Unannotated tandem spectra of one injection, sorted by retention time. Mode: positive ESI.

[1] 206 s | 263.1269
BEGIN PEAKS
107.0497 -- 34
155.8036 -- 5
172.9929 -- 43
178.1368 -- 26
179.9038 -- 24
180.8440 -- 35
205.1336 -- 100
206.1387 -- 41
235.1763 -- 38
239.0750 -- 43
239.1734 -- 41
240.9236 -- 37
260.9220 -- 16
261.1340 -- 39
END PEAKS

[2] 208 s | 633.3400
BEGIN PEAKS
95.0495 -- 55
111.0499 -- 51
181.1279 -- 39
447.8406 -- 50
451.1085 -- 45
457.1566 -- 39
457.8414 -- 35
507.2643 -- 37
531.9526 -- 42
545.0366 -- 35
551.7778 -- 45
630.8839 -- 47
631.3136 -- 47
633.3329 -- 100
END PEAKS

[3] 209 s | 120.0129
BEGIN PEAKS
78.9833 -- 13
87.0058 -- 25
96.9936 -- 18
106.0337 -- 24
120.0113 -- 100
END PEAKS

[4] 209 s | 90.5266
BEGIN PEAKS
79.0169 -- 100
79.0876 -- 14
88.0245 -- 44
END PEAKS

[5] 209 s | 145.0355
BEGIN PEAKS
84.8800 -- 22
92.0239 -- 36
103.9551 -- 34
104.0060 -- 32
105.9539 -- 52
121.9663 -- 54
122.0186 -- 100
123.9590 -- 52
131.9674 -- 39
134.0202 -- 35
END PEAKS

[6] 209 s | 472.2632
BEGIN PEAKS
89.0603 -- 100
111.0834 -- 100
133.0893 -- 88
218.1040 -- 88
292.3621 -- 89
336.0656 -- 71
387.8798 -- 74
399.0203 -- 83
410.8263 -- 73
429.8841 -- 86
438.8707 -- 74
443.1978 -- 83
461.2609 -- 89
470.7406 -- 100
END PEAKS

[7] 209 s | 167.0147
BEGIN PEAKS
84.9595 -- 61
113.9653 -- 24
115.8563 -- 18
125.9870 -- 100
126.9328 -- 21
132.9976 -- 42
143.9986 -- 62
162.0416 -- 41
END PEAKS

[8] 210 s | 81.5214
BEGIN PEAKS
78.1775 -- 36
79.0165 -- 100
END PEAKS

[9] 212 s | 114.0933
BEGIN PEAKS
82.6500 -- 28
86.0607 -- 32
89.6317 -- 24
93.5218 -- 21
112.5174 -- 30
114.0940 -- 100
END PEAKS

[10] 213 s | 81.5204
BEGIN PEAKS
79.0179 -- 100
79.5233 -- 10
END PEAKS

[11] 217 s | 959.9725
BEGIN PEAKS
233.8209 -- 35
293.1680 -- 29
303.1995 -- 26
368.1214 -- 31
450.7402 -- 23
611.0787 -- 30
621.6204 -- 31
679.1290 -- 25
761.1827 -- 33
795.9874 -- 27
803.9189 -- 32
900.4622 -- 31
906.0990 -- 29
959.9716 -- 100
END PEAKS

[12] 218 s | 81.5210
BEGIN PEAKS
79.0176 -- 100
79.2449 -- 7
79.8907 -- 7
END PEAKS

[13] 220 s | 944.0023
BEGIN PEAKS
183.1033 -- 6
230.1227 -- 8
359.0999 -- 7
375.2307 -- 10
458.0158 -- 9
494.8348 -- 7
519.7073 -- 11
630.9587 -- 8
678.1249 -- 8
680.6599 -- 9
721.4888 -- 8
904.5385 -- 7
909.6600 -- 7
943.9900 -- 100
END PEAKS

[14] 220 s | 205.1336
BEGIN PEAKS
115.9998 -- 16
149.1585 -- 16
160.0250 -- 16
178.1198 -- 13
180.9887 -- 14
181.9452 -- 14
186.9584 -- 16
193.9794 -- 19
196.1265 -- 11
205.1318 -- 100
END PEAKS

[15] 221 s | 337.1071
BEGIN PEAKS
107.0478 -- 31
108.0523 -- 27
127.1479 -- 22
164.8129 -- 33
185.0380 -- 22
191.1450 -- 31
205.0183 -- 29
276.8983 -- 24
297.0680 -- 31
314.9336 -- 27
317.1089 -- 100
319.1051 -- 27
335.1803 -- 27
337.1063 -- 26
END PEAKS

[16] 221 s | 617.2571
BEGIN PEAKS
89.0584 -- 21
132.9906 -- 21
163.0381 -- 15
187.1434 -- 16
210.1129 -- 20
260.8484 -- 14
324.8867 -- 12
488.9770 -- 20
515.9013 -- 12
547.2910 -- 15
568.5710 -- 21
574.0712 -- 12
615.3597 -- 19
617.2556 -- 100
END PEAKS

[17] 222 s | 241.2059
BEGIN PEAKS
95.0999 -- 24
111.0478 -- 25
113.0604 -- 18
123.1185 -- 20
123.1410 -- 22
140.1534 -- 25
169.0993 -- 27
185.0813 -- 25
201.1750 -- 20
207.8588 -- 25
219.0272 -- 20
223.1021 -- 17
228.0967 -- 24
241.2031 -- 100
END PEAKS

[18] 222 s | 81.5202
BEGIN PEAKS
79.0174 -- 100
END PEAKS

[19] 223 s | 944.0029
BEGIN PEAKS
107.9653 -- 29
149.0878 -- 27
177.0951 -- 30
201.1182 -- 24
224.1068 -- 28
267.1135 -- 32
485.2143 -- 32
624.6786 -- 28
718.6749 -- 31
755.4155 -- 24
788.0783 -- 26
878.0320 -- 29
896.4083 -- 29
943.9960 -- 100
END PEAKS

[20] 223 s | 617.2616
BEGIN PEAKS
167.0723 -- 29
210.1327 -- 28
227.1271 -- 22
232.1269 -- 25
247.1497 -- 28
276.1504 -- 24
345.9294 -- 26
354.1827 -- 22
486.2268 -- 21
520.4684 -- 21
539.8707 -- 23
546.6340 -- 24
598.6400 -- 25
617.2584 -- 100
END PEAKS

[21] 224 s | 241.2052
BEGIN PEAKS
97.9938 -- 15
123.1114 -- 16
123.1275 -- 13
138.9853 -- 11
142.0194 -- 11
162.0108 -- 14
173.9961 -- 16
178.1579 -- 17
195.0524 -- 19
197.9547 -- 19
198.9577 -- 15
225.1441 -- 17
232.9791 -- 15
241.2029 -- 100
END PEAKS

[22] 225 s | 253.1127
BEGIN PEAKS
125.1061 -- 50
153.0182 -- 34
153.0428 -- 29
170.0508 -- 89
171.0468 -- 30
172.0418 -- 50
173.0843 -- 28
177.1001 -- 65
178.1048 -- 100
184.1524 -- 33
195.9134 -- 34
226.1150 -- 33
235.0723 -- 36
250.0219 -- 31
END PEAKS

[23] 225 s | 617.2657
BEGIN PEAKS
89.0676 -- 81
196.1400 -- 63
255.1742 -- 90
256.1887 -- 78
280.9700 -- 68
337.1960 -- 76
351.0491 -- 73
468.3130 -- 90
502.9854 -- 100
550.1875 -- 76
557.0759 -- 80
615.3829 -- 71
615.5654 -- 86
615.6937 -- 93
END PEAKS

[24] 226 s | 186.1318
BEGIN PEAKS
85.0301 -- 49
121.9761 -- 50
126.9707 -- 47
127.0940 -- 42
128.1049 -- 44
134.1075 -- 45
143.9942 -- 42
145.1043 -- 49
163.1175 -- 41
164.1139 -- 43
174.0750 -- 71
174.0960 -- 96
176.0882 -- 50
186.1306 -- 100
END PEAKS

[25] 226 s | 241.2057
BEGIN PEAKS
124.1316 -- 21
125.1352 -- 22
137.1370 -- 16
138.9855 -- 17
159.9569 -- 14
186.1432 -- 15
195.0080 -- 12
196.9711 -- 15
197.0047 -- 14
199.1796 -- 14
200.0451 -- 16
207.1251 -- 19
223.2147 -- 18
241.2034 -- 100
END PEAKS

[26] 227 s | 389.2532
BEGIN PEAKS
125.0952 -- 17
181.0554 -- 15
189.1100 -- 17
190.9276 -- 15
217.0886 -- 14
250.1606 -- 15
286.9998 -- 16
287.0807 -- 14
288.0858 -- 15
306.9060 -- 21
316.1097 -- 14
317.2033 -- 18
341.1522 -- 20
389.2520 -- 100
END PEAKS

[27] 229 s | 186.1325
BEGIN PEAKS
91.0342 -- 33
115.9674 -- 32
124.9750 -- 40
126.9885 -- 28
133.8749 -- 24
144.0198 -- 39
145.1078 -- 38
163.1136 -- 100
164.0679 -- 13
171.1510 -- 17
175.9799 -- 24
176.0802 -- 33
181.1337 -- 33
183.0760 -- 31
END PEAKS

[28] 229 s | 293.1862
BEGIN PEAKS
102.0614 -- 22
115.9589 -- 16
142.1261 -- 29
149.1364 -- 26
176.2201 -- 34
181.0622 -- 100
186.9336 -- 28
194.9109 -- 31
213.0430 -- 23
234.1007 -- 20
234.9688 -- 16
269.0185 -- 32
276.8879 -- 29
277.1097 -- 17
END PEAKS

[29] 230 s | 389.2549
BEGIN PEAKS
157.0846 -- 25
263.1044 -- 17
273.7395 -- 10
282.0846 -- 19
299.1231 -- 12
306.3554 -- 19
307.0102 -- 11
309.1256 -- 14
331.1426 -- 19
337.1075 -- 27
347.2919 -- 17
372.0582 -- 25
373.1793 -- 19
389.2529 -- 100
END PEAKS

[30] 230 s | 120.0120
BEGIN PEAKS
78.9839 -- 63
102.0192 -- 47
120.0114 -- 100
END PEAKS

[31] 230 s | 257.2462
BEGIN PEAKS
111.0789 -- 75
178.1022 -- 82
188.0146 -- 71
197.0184 -- 36
198.9129 -- 54
216.0288 -- 57
219.0650 -- 59
223.1283 -- 87
232.0268 -- 46
234.9534 -- 49
245.1619 -- 100
253.9398 -- 59
END PEAKS

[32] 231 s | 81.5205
BEGIN PEAKS
79.0176 -- 100
79.3139 -- 18
79.5160 -- 43
END PEAKS

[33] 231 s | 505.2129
BEGIN PEAKS
144.0770 -- 29
167.1314 -- 27
170.0540 -- 51
173.0373 -- 25
184.1555 -- 100
188.1019 -- 27
201.1822 -- 56
210.1499 -- 25
336.1662 -- 67
353.1921 -- 49
366.7983 -- 24
399.0869 -- 31
489.2662 -- 24
505.2079 -- 48
END PEAKS

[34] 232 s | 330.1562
BEGIN PEAKS
113.0650 -- 35
114.9821 -- 52
155.1067 -- 37
180.0904 -- 60
191.0951 -- 40
208.1191 -- 100
260.0454 -- 29
268.1188 -- 28
279.9376 -- 27
307.9484 -- 39
309.0628 -- 28
313.1560 -- 41
322.1315 -- 48
330.1563 -- 46
END PEAKS

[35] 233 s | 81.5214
BEGIN PEAKS
79.0185 -- 100
END PEAKS

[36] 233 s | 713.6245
BEGIN PEAKS
101.0952 -- 18
128.9752 -- 13
158.9145 -- 15
177.1030 -- 25
178.0942 -- 21
253.1082 -- 100
254.1083 -- 68
255.1059 -- 17
370.8852 -- 14
539.8658 -- 13
547.1035 -- 16
590.1348 -- 15
608.4115 -- 15
711.3938 -- 16
END PEAKS

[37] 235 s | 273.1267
BEGIN PEAKS
107.0682 -- 76
144.0103 -- 64
155.0176 -- 68
159.0602 -- 100
170.0445 -- 75
176.1093 -- 73
197.0381 -- 92
197.1230 -- 100
198.1200 -- 86
209.9426 -- 71
216.9479 -- 83
252.0768 -- 71
257.0619 -- 63
269.0969 -- 100
END PEAKS

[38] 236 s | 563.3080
BEGIN PEAKS
197.1554 -- 60
204.0566 -- 57
221.0774 -- 96
297.1831 -- 59
352.8853 -- 63
381.0858 -- 73
415.1260 -- 60
474.1203 -- 100
483.4462 -- 59
506.8427 -- 86
511.1098 -- 87
528.6634 -- 66
548.2956 -- 60
554.5164 -- 70
END PEAKS

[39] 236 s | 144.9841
BEGIN PEAKS
84.9605 -- 43
103.9602 -- 24
104.0105 -- 31
121.9656 -- 100
122.0222 -- 59
125.9870 -- 35
127.0962 -- 52
END PEAKS

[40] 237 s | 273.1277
BEGIN PEAKS
123.9767 -- 31
125.1064 -- 29
148.9845 -- 39
154.0289 -- 35
157.1548 -- 35
162.1175 -- 36
172.0423 -- 34
177.0186 -- 30
186.0756 -- 35
193.0526 -- 31
197.1124 -- 36
216.0293 -- 28
227.1095 -- 30
273.1269 -- 100
END PEAKS

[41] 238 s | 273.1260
BEGIN PEAKS
125.1161 -- 32
135.0791 -- 20
142.1288 -- 38
155.0179 -- 26
158.9701 -- 23
167.1280 -- 22
168.0509 -- 20
170.0486 -- 20
177.0583 -- 22
197.1213 -- 28
198.1154 -- 25
214.9083 -- 22
250.0571 -- 21
273.1254 -- 100
END PEAKS

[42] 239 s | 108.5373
BEGIN PEAKS
97.5123 -- 23
98.5119 -- 100
98.9255 -- 11
99.5139 -- 39
END PEAKS

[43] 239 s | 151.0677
BEGIN PEAKS
118.9812 -- 87
128.0209 -- 62
132.0049 -- 87
136.0076 -- 100
136.0981 -- 65
140.0606 -- 65
142.0197 -- 80
END PEAKS

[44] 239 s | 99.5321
BEGIN PEAKS
79.0190 -- 83
88.0231 -- 68
89.0227 -- 100
96.9101 -- 29
96.9708 -- 25
97.0277 -- 71
END PEAKS

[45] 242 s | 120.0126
BEGIN PEAKS
84.9549 -- 24
101.9530 -- 40
120.0116 -- 100
END PEAKS

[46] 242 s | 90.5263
BEGIN PEAKS
79.0187 -- 20
88.0223 -- 100
90.5261 -- 23
END PEAKS

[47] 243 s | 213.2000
BEGIN PEAKS
109.1028 -- 66
115.0334 -- 69
127.9879 -- 56
129.9370 -- 68
143.9983 -- 65
156.1414 -- 82
156.9775 -- 46
161.8287 -- 65
162.0110 -- 71
170.9533 -- 16
175.9325 -- 65
195.1408 -- 79
202.1236 -- 53
203.7868 -- 100
END PEAKS

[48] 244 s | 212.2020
BEGIN PEAKS
83.0846 -- 12
84.9605 -- 13
85.9644 -- 10
95.0901 -- 11
125.9866 -- 6
135.1113 -- 14
142.9835 -- 12
143.9984 -- 8
155.1443 -- 12
170.0212 -- 12
183.1166 -- 10
195.1333 -- 12
202.1238 -- 17
212.2014 -- 100
END PEAKS

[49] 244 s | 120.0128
BEGIN PEAKS
97.0316 -- 35
103.9570 -- 17
108.0171 -- 20
120.0115 -- 100
END PEAKS

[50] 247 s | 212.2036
BEGIN PEAKS
96.8553 -- 19
97.0649 -- 15
101.0613 -- 13
125.9842 -- 14
143.9969 -- 16
148.9981 -- 12
161.9958 -- 15
172.9721 -- 13
189.8848 -- 26
198.1369 -- 19
212.2021 -- 100
END PEAKS

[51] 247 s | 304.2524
BEGIN PEAKS
137.0648 -- 58
143.9888 -- 9
160.1331 -- 100
170.0445 -- 61
193.0827 -- 64
217.9569 -- 55
245.1435 -- 41
248.9259 -- 26
281.2171 -- 59
299.9702 -- 83
302.2618 -- 29
END PEAKS

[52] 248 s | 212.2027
BEGIN PEAKS
84.9568 -- 59
95.0849 -- 29
123.0504 -- 36
125.9865 -- 46
128.9505 -- 31
128.9866 -- 44
137.1276 -- 33
155.1464 -- 38
161.1286 -- 32
162.0033 -- 34
181.0767 -- 32
193.1158 -- 32
206.9734 -- 34
212.1990 -- 100
END PEAKS

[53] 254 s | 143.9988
BEGIN PEAKS
84.9567 -- 100
102.9716 -- 25
103.9467 -- 39
104.0075 -- 34
119.9613 -- 23
121.9690 -- 89
122.0221 -- 34
125.9867 -- 47
131.9602 -- 37
133.9738 -- 50
138.0233 -- 48
END PEAKS

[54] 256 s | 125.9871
BEGIN PEAKS
84.9607 -- 51
101.3433 -- 19
114.5366 -- 100
115.9781 -- 23
122.6975 -- 13
123.5416 -- 29
END PEAKS

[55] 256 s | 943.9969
BEGIN PEAKS
119.0831 -- 29
199.0730 -- 31
291.0675 -- 33
325.1301 -- 31
417.1141 -- 30
457.8920 -- 27
469.1145 -- 27
484.5271 -- 27
590.5753 -- 29
704.6738 -- 33
835.3947 -- 32
841.1415 -- 27
867.8259 -- 27
943.9918 -- 100
END PEAKS

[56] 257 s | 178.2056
BEGIN PEAKS
82.0256 -- 22
113.9651 -- 28
123.0946 -- 14
133.0639 -- 25
160.9950 -- 28
162.0237 -- 24
178.2032 -- 100
END PEAKS

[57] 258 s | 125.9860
BEGIN PEAKS
84.9603 -- 100
84.9788 -- 63
107.8641 -- 56
115.0419 -- 90
125.9820 -- 53
END PEAKS

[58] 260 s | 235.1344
BEGIN PEAKS
107.9632 -- 28
123.1165 -- 76
194.9525 -- 74
217.1646 -- 100
END PEAKS

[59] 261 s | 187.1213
BEGIN PEAKS
145.9306 -- 28
163.0224 -- 22
163.9302 -- 26
165.9789 -- 31
181.1221 -- 13
187.1247 -- 100
END PEAKS

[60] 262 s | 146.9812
BEGIN PEAKS
88.9493 -- 45
122.0176 -- 37
123.9637 -- 100
124.0162 -- 22
133.9572 -- 28
END PEAKS

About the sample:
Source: Homo sapiens
MS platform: maXis
Method: C18 reverse phase, ESI positive, maXis
Extract: ethanol-water (1:1)
Clinical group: healthy
Material: hand skin swab
Dataset: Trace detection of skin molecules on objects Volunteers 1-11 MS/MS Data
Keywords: proteomics
Repository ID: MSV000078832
